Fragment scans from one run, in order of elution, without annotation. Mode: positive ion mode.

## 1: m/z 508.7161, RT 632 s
76.099 (45), 155.060 (44), 200.096 (55), 254.135 (44), 289.121 (43), 327.233 (47), 336.279 (66), 371.166 (46), 423.119 (49), 423.271 (61), 441.304 (100), 471.114 (44), 475.797 (49), 507.183 (57)

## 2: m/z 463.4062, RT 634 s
123.118 (43), 141.090 (55), 155.070 (41), 158.966 (100), 226.948 (76), 243.943 (46), 253.878 (44), 261.120 (37), 362.185 (45), 398.194 (39), 419.325 (40), 455.001 (50), 461.253 (39), 461.346 (42)

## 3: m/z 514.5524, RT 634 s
174.105 (58), 201.094 (57), 226.949 (92), 239.969 (59), 243.943 (91), 311.917 (66), 331.219 (62), 427.271 (61), 443.818 (57), 471.134 (57), 473.095 (65), 511.332 (87), 511.361 (100), 512.320 (97)

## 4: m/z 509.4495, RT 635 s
133.105 (17), 162.930 (20), 172.119 (18), 209.104 (20), 216.906 (24), 255.046 (20), 306.892 (19), 374.897 (18), 441.311 (23), 453.782 (20), 464.519 (19), 507.324 (100), 507.395 (21), 507.789 (17)

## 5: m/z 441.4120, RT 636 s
158.962 (68), 159.085 (83), 165.091 (69), 171.000 (51), 175.015 (60), 226.949 (100), 358.883 (49), 376.204 (64), 399.228 (58), 401.194 (58), 401.274 (51), 404.461 (57), 438.282 (60), 439.280 (75)

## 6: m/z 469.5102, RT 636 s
116.050 (30), 117.053 (29), 133.100 (24), 148.040 (25), 249.123 (24), 265.961 (100), 268.023 (36), 268.860 (24), 339.146 (24), 383.222 (25), 423.095 (30), 427.274 (33), 466.532 (94), 467.537 (97)

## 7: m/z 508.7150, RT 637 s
94.071 (63), 158.960 (56), 226.946 (58), 230.107 (51), 284.289 (100), 284.337 (60), 299.171 (65), 308.898 (56), 371.164 (56), 374.254 (58), 442.298 (55), 451.781 (55), 471.100 (78), 490.541 (71)

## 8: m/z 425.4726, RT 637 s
134.996 (100), 154.058 (90), 218.210 (69), 224.044 (70), 231.104 (56), 252.887 (62), 288.925 (59), 319.174 (69), 341.175 (75), 357.144 (59), 367.891 (64), 411.276 (63), 422.411 (71), 423.203 (56)

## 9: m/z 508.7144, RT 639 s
133.082 (58), 155.073 (55), 167.001 (44), 254.142 (57), 265.956 (42), 270.312 (46), 288.919 (76), 300.991 (48), 306.895 (62), 439.182 (44), 441.290 (100), 443.299 (44), 471.106 (92), 507.200 (59)

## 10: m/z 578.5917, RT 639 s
170.962 (51), 226.952 (60), 252.871 (41), 256.262 (51), 282.318 (50), 284.307 (41), 297.120 (42), 308.901 (51), 375.942 (46), 441.295 (70), 575.370 (56), 576.378 (100), 576.418 (67), 576.523 (45)

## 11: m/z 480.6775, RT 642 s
158.962 (20), 189.015 (12), 226.943 (22), 227.954 (11), 241.228 (15), 282.304 (11), 311.163 (11), 440.952 (11), 441.293 (100), 442.309 (18), 452.792 (12), 467.281 (12), 477.326 (13), 478.805 (15)

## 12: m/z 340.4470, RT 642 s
103.043 (81), 159.075 (65), 171.022 (100), 172.116 (72), 179.100 (67), 196.998 (76), 338.102 (83), 338.915 (78)

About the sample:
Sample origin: Cyanobacteria
Acquired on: maXis
Preparation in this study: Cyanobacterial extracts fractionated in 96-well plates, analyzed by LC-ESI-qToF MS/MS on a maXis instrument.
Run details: method: LC-ESI-qToF MS/MS, maXis
Title: Cyanobacteria
